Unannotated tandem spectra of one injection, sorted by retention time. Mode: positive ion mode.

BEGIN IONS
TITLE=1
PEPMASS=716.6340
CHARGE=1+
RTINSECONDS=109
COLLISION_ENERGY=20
57.0345 196
59.0501 576
87.0444 169
89.0604 641
101.0602 999
117.0915 450
133.0862 800
175.1333 325
177.1116 353
258.7585 159
309.2783 297
452.8290 176
503.3053 253
657.0800 163
END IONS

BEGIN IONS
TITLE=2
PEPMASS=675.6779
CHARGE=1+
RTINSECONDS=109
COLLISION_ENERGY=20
59.0501 351
71.0669 999
71.0713 366
71.0738 242
117.0914 262
119.9631 73
133.0860 102
175.1328 80
270.7313 97
323.1866 189
374.8217 75
433.1851 138
434.1898 246
459.2724 101
490.2542 115
499.3592 81
528.3012 183
END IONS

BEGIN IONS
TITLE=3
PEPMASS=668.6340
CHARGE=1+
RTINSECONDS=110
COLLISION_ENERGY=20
59.0499 999
89.0601 518
117.0914 636
133.0862 848
176.9665 486
184.0036 557
199.1328 890
369.3015 878
382.0053 685
END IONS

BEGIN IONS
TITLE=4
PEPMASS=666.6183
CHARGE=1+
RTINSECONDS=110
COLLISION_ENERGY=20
59.0500 999
81.9896 67
117.0913 604
126.1465 67
133.0865 112
162.0575 68
175.1333 281
233.1756 73
274.2704 94
446.6931 74
END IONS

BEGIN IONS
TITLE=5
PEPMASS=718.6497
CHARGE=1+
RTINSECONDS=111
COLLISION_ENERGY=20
89.0605 964
91.1020 887
97.8601 889
109.1049 920
141.0943 999
387.1412 941
395.0767 890
686.3372 918
708.5489 933
END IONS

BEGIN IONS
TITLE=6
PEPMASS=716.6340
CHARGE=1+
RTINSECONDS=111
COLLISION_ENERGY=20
59.0501 430
73.0292 117
87.0449 183
89.0603 695
93.1200 111
101.0601 999
115.0759 136
117.0912 386
133.0865 713
133.0953 157
153.1015 115
172.0006 117
177.1118 397
180.0302 102
183.1846 111
227.2000 128
327.6734 115
437.4239 113
488.3196 123
503.3062 146
670.3055 135
END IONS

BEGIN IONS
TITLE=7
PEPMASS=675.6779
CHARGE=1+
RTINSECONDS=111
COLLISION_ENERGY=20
59.0500 999
74.9434 204
115.0760 205
117.0913 921
133.0851 223
175.1320 237
176.1367 217
177.2201 247
233.1765 220
235.8113 218
265.0190 226
267.1231 408
267.8730 279
268.1277 315
323.1853 790
324.1894 759
415.1711 244
416.1773 297
433.1850 430
434.1336 291
434.1896 832
472.2433 482
490.2511 730
528.3049 895
551.6838 234
654.6893 244
END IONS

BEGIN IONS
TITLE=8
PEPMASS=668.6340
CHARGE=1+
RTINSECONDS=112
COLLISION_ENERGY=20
59.0501 126
71.0678 999
71.0717 135
91.1260 57
117.0910 61
128.8913 54
131.1161 63
199.1330 115
215.1298 81
255.2304 66
285.0305 65
330.2361 67
383.0258 60
END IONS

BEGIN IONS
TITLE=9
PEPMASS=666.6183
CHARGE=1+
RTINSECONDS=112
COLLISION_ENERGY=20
57.0342 80
59.0501 999
89.0603 155
117.0913 621
133.0860 141
136.1693 74
175.1326 248
177.1122 118
233.1746 201
444.1895 83
566.0399 77
END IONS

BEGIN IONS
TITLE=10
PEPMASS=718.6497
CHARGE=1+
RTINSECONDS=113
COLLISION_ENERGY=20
59.0497 666
86.8889 592
89.0604 999
101.9245 645
109.1216 542
164.9370 655
184.0739 977
191.7889 546
297.2694 607
321.2309 634
END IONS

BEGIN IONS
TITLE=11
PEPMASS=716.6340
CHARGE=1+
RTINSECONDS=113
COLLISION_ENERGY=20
59.0501 307
59.9712 114
87.0449 176
89.0605 999
99.9029 90
101.0602 805
101.0970 101
115.0753 143
117.0915 478
133.0859 978
175.1332 163
177.1125 463
309.2796 161
339.1451 108
497.9236 121
503.3055 302
END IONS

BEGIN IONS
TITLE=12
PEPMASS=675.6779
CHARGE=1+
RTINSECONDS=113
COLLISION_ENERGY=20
59.0500 994
63.0766 242
69.9043 242
69.9263 246
72.9780 239
89.0995 288
113.9200 236
117.0914 999
175.1328 355
241.7234 254
267.1227 650
268.1259 341
291.2184 293
323.1853 750
324.1891 965
415.1786 392
416.1787 698
433.1852 737
434.1894 919
472.2421 873
489.2496 476
490.2489 911
527.2999 342
528.3059 992
END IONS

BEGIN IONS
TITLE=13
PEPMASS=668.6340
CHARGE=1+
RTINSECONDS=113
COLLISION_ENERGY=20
59.0500 999
102.9607 484
133.0858 915
167.2141 533
199.1333 601
215.1277 641
332.9504 524
546.7272 447
END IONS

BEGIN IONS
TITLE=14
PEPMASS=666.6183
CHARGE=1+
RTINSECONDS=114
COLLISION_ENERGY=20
55.0568 57
57.0346 65
59.0500 795
60.0536 59
71.0683 999
101.0969 89
115.0757 70
117.0913 609
118.0941 88
133.0859 91
175.1328 258
176.1365 87
233.1753 96
291.9772 63
299.0635 70
374.8851 56
END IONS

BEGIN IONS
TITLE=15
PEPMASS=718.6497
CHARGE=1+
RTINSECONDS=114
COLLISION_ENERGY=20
86.9092 673
89.0603 999
133.0860 706
152.8165 624
291.1565 699
601.5771 754
END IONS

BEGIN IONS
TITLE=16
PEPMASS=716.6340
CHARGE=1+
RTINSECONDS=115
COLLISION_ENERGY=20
59.0501 316
67.9312 108
87.0448 101
89.0604 803
92.9941 87
101.0603 534
115.0754 104
117.0913 213
133.0862 999
175.1327 135
177.1124 429
221.1378 101
227.2014 103
233.1744 113
253.7789 104
262.8301 90
309.2795 146
314.3163 109
316.9908 95
395.8029 109
432.0082 86
503.3053 340
534.1121 106
END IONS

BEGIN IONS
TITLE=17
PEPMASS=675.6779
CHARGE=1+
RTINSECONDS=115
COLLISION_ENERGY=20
59.0501 780
117.0914 834
175.1324 185
267.1241 543
268.1249 320
323.1852 999
324.1885 962
349.9822 200
415.1704 258
416.1798 382
433.1879 407
434.1899 995
471.2376 385
472.2426 595
490.2503 733
528.3069 797
546.3130 316
END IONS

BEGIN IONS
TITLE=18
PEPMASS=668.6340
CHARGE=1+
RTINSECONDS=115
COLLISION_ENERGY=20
89.0604 999
105.9418 758
117.0918 927
172.8706 600
199.1334 868
215.1276 913
252.2587 561
309.7901 576
432.2314 658
491.8019 674
END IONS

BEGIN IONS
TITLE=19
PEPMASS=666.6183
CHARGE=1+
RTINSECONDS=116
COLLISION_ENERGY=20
59.0501 999
89.0604 136
115.0755 155
117.0914 699
175.1331 310
233.1749 281
255.2320 128
426.8545 89
433.7281 95
END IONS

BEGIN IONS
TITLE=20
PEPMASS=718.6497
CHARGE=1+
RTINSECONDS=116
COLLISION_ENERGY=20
59.0500 709
79.0764 613
89.0602 999
92.1201 645
101.0606 773
116.0981 648
124.1538 555
133.0855 915
184.0739 722
422.2649 611
END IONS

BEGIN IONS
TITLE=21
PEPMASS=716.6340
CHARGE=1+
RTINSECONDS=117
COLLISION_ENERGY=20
59.0501 353
87.0449 120
89.0603 615
101.0602 602
117.0914 228
133.0862 999
175.1332 95
177.1124 611
202.2029 89
221.1384 156
222.7972 87
227.1987 79
233.1745 116
251.1871 74
309.2789 189
404.6953 92
503.3056 228
END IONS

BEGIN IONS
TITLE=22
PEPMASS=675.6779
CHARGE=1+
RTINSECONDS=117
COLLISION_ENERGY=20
59.0502 375
97.0310 119
117.0913 596
140.9876 136
150.0362 132
175.1329 252
267.1227 400
268.1262 304
277.7504 138
322.1818 124
323.1852 999
324.1885 601
361.9311 151
400.2108 145
415.1756 317
416.1782 507
433.1880 443
434.1898 811
471.2377 210
472.2409 584
489.2469 320
490.2513 548
527.3036 304
528.3044 783
546.3132 264
END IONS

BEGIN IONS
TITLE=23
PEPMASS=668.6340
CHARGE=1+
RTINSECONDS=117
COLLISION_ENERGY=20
59.0501 999
117.0915 966
119.8646 435
150.8472 484
175.1447 505
245.2938 588
272.7054 435
309.7166 583
END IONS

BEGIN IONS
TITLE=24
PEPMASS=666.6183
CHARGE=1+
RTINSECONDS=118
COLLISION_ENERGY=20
57.0344 104
59.0501 999
60.0532 97
62.9987 92
89.0606 99
115.0757 165
117.0912 672
133.0861 100
175.1327 305
233.1758 148
430.7171 92
END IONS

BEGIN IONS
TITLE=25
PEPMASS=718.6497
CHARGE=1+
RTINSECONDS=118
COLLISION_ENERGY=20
89.0601 999
100.0537 516
133.0858 904
221.1425 632
310.9213 528
366.3457 656
399.1962 620
457.3948 581
END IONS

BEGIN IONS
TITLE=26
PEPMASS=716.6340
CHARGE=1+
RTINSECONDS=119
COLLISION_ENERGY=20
59.0500 209
87.0448 137
89.0603 800
101.0603 430
116.9468 56
117.0915 174
124.9235 55
131.0708 77
133.0861 999
146.0936 69
175.1309 64
177.1122 428
503.3063 220
END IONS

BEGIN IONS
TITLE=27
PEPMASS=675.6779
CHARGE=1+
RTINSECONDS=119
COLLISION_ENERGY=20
59.0501 594
60.0532 135
89.0603 195
117.0915 403
124.0689 135
175.1334 290
177.1120 173
267.1225 559
268.1275 188
323.1851 999
324.1892 821
415.1721 338
416.1797 365
433.1855 566
434.1902 720
471.2378 333
472.2411 468
489.2483 187
490.2519 530
527.2964 316
528.3030 842
546.3155 255
589.6386 144
END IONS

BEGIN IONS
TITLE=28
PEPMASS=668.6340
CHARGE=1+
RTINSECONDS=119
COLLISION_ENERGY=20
59.0501 523
97.1244 354
98.1242 341
133.0859 386
199.1334 999
237.0736 335
346.2233 404
369.3009 645
450.7613 436
END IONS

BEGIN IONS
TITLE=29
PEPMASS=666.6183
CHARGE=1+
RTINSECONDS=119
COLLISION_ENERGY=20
59.0500 999
117.0911 548
123.1243 142
133.0866 143
175.1331 333
233.1745 241
251.2675 135
396.6671 143
END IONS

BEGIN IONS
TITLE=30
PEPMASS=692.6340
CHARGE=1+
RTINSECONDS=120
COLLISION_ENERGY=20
59.0502 667
73.0293 999
87.0447 481
89.0602 568
117.0913 492
133.0860 561
184.0749 356
217.2601 290
555.1628 346
END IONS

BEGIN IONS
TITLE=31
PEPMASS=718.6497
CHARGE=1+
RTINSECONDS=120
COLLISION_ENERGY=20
60.9197 65
71.0635 201
71.0685 999
71.0721 130
77.0652 64
133.0861 183
169.8611 69
271.7309 63
372.2921 85
382.2664 74
460.4801 60
666.8479 66
END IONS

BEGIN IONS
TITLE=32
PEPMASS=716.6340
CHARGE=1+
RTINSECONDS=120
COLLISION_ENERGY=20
59.0499 274
73.0712 57
87.0446 110
89.0603 890
101.0603 492
117.0916 152
131.0710 62
131.0881 63
133.0860 999
175.1334 115
177.1121 493
221.1390 94
233.1752 70
371.2296 67
503.3057 232
640.5461 62
END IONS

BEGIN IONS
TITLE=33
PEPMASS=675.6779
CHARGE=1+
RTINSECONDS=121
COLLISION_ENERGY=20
59.0500 793
97.9056 191
117.0912 470
175.1322 210
252.7758 178
267.1232 866
268.1257 322
316.1289 197
323.1853 999
324.1886 757
416.1775 440
433.1841 568
434.1867 836
471.2317 218
472.2408 781
489.2464 258
490.2508 756
527.2975 258
528.3042 878
END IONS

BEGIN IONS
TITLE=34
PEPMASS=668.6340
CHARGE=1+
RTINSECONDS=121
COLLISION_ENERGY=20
59.0501 786
98.0496 505
100.9472 546
114.9746 486
199.1329 999
215.1286 905
329.8738 489
381.7553 523
END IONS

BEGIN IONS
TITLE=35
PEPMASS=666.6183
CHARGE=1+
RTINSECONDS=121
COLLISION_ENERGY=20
59.0500 999
61.9862 205
68.0384 187
89.0604 282
100.0669 172
117.0913 625
133.0864 277
175.1340 278
191.8415 190
204.8505 173
458.5164 189
END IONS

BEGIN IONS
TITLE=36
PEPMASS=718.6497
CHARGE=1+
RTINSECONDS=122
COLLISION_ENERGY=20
89.0604 728
105.9136 492
133.0859 999
164.1021 510
329.2872 578
341.9095 616
366.8082 647
404.1208 624
END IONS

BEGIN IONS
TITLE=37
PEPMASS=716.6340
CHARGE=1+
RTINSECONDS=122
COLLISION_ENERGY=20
59.0500 287
69.0057 57
71.0646 405
71.0692 541
71.0721 197
87.0445 149
89.0603 723
101.0601 487
117.0911 208
126.9279 51
131.0708 86
133.0860 999
159.1015 99
177.1121 531
221.1393 54
233.1737 86
283.1754 62
503.3037 257
698.7648 64
END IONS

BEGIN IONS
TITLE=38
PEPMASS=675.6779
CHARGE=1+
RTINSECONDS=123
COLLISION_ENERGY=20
59.0500 737
68.9789 206
117.0917 481
166.1426 195
175.1328 270
225.8260 223
249.8196 192
267.1231 770
267.9433 210
268.1254 258
323.1849 775
324.1885 842
332.1089 293
415.1742 525
416.1786 599
433.1865 267
434.1883 999
460.2744 211
468.9844 228
471.2358 432
472.2410 544
483.3167 226
490.2503 790
510.8254 245
527.3004 339
528.3042 874
546.3156 247
END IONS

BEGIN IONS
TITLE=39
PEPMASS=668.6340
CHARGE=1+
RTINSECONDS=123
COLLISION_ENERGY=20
59.0499 793
70.0607 563
71.0323 540
73.0293 633
89.0599 585
135.9876 584
174.1079 495
181.0510 530
199.1324 999
369.3015 595
395.3128 585
END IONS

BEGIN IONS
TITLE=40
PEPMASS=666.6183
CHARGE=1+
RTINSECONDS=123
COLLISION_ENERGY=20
59.0500 999
89.0604 468
92.9506 234
98.0240 241
117.0912 461
123.0230 216
160.8185 252
255.2338 235
264.2476 251
301.1983 235
503.4737 268
504.3854 285
639.2001 341
END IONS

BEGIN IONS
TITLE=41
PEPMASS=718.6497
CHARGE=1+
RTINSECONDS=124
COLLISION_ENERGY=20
62.9718 397
89.0603 999
117.0912 561
133.0853 691
149.9469 548
177.1126 599
184.0734 673
405.7977 451
END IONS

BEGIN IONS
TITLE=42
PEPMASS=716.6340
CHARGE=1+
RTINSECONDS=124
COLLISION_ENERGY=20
54.9478 55
57.0408 56
59.0501 276
71.9477 56
87.0445 121
89.0603 761
101.0602 549
117.0914 196
133.0860 999
169.9651 58
175.1332 114
177.1122 494
221.1382 131
322.1100 63
498.0197 61
503.3057 223
603.1572 60
655.5630 61
END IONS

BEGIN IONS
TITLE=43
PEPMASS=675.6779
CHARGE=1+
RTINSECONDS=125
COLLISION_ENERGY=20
59.0501 687
77.9527 253
117.0913 638
130.0360 231
133.0860 251
175.1319 265
264.9248 211
267.1228 564
268.1254 310
323.1863 791
324.1880 779
416.1785 457
433.1857 593
434.1882 829
472.2422 576
490.2486 569
527.3041 319
528.3016 999
END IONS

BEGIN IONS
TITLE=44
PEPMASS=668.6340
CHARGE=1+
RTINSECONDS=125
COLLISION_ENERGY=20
59.0500 879
84.0834 560
101.0606 763
199.1323 999
204.1164 648
210.0107 685
215.1283 898
308.2401 655
474.6683 641
END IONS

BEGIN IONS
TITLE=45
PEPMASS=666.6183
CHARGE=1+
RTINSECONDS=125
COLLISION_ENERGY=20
59.0500 999
73.0291 222
117.0911 758
120.8648 191
138.8479 183
143.0817 177
175.1328 281
182.8338 209
233.1735 261
611.5306 208
END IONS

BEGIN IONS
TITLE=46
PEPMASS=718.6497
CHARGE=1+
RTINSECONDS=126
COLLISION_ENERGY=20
73.0288 509
89.0609 540
101.0604 694
103.8623 509
108.1473 537
133.0863 999
141.0907 487
184.0740 740
184.1998 468
254.2532 557
END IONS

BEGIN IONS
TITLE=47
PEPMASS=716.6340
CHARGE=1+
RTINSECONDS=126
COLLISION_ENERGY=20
57.0345 71
59.0500 224
71.0399 60
77.1048 62
87.0449 104
89.0553 98
89.0603 704
101.0602 512
109.8560 67
117.0910 210
133.0862 999
175.0974 74
175.1328 134
177.1122 577
198.9452 66
204.1322 64
221.1365 70
251.8108 69
503.3057 186
END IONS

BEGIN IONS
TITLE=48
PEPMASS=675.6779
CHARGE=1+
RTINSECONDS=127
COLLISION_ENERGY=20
54.9269 100
59.0499 502
71.0646 999
71.0691 862
71.0720 245
117.0912 463
118.0950 105
175.1336 177
216.8895 103
267.1222 327
268.1267 121
323.1857 405
324.1891 400
350.8744 112
378.0212 102
415.1756 189
416.1794 295
421.3697 115
433.1859 320
434.1889 493
471.2392 165
472.2396 215
490.2518 308
528.3053 451
END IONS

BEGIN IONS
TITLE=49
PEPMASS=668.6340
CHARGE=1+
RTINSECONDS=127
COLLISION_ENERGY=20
51.9010 683
59.0501 999
83.1049 741
87.0443 808
89.0607 880
117.0912 897
199.1318 920
200.8021 762
215.1277 875
END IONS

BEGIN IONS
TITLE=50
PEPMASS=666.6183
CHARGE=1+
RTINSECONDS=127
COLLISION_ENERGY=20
59.0501 999
60.0338 118
87.0446 168
89.0607 169
115.0757 167
117.0914 688
133.0862 211
152.0842 121
175.1322 310
177.1119 164
233.1748 173
236.1077 126
542.4752 150
END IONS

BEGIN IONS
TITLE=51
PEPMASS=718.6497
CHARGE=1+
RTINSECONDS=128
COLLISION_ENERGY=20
73.0291 471
89.0606 505
133.0854 999
184.0735 547
185.0654 398
446.4551 449
489.9899 429
END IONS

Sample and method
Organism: Homo sapiens
Instrument: Thermo Q Exactive Plus Orbitrap
This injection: material: adipose tissue; clinical group: lean; depot location: Subcutaneous
Study: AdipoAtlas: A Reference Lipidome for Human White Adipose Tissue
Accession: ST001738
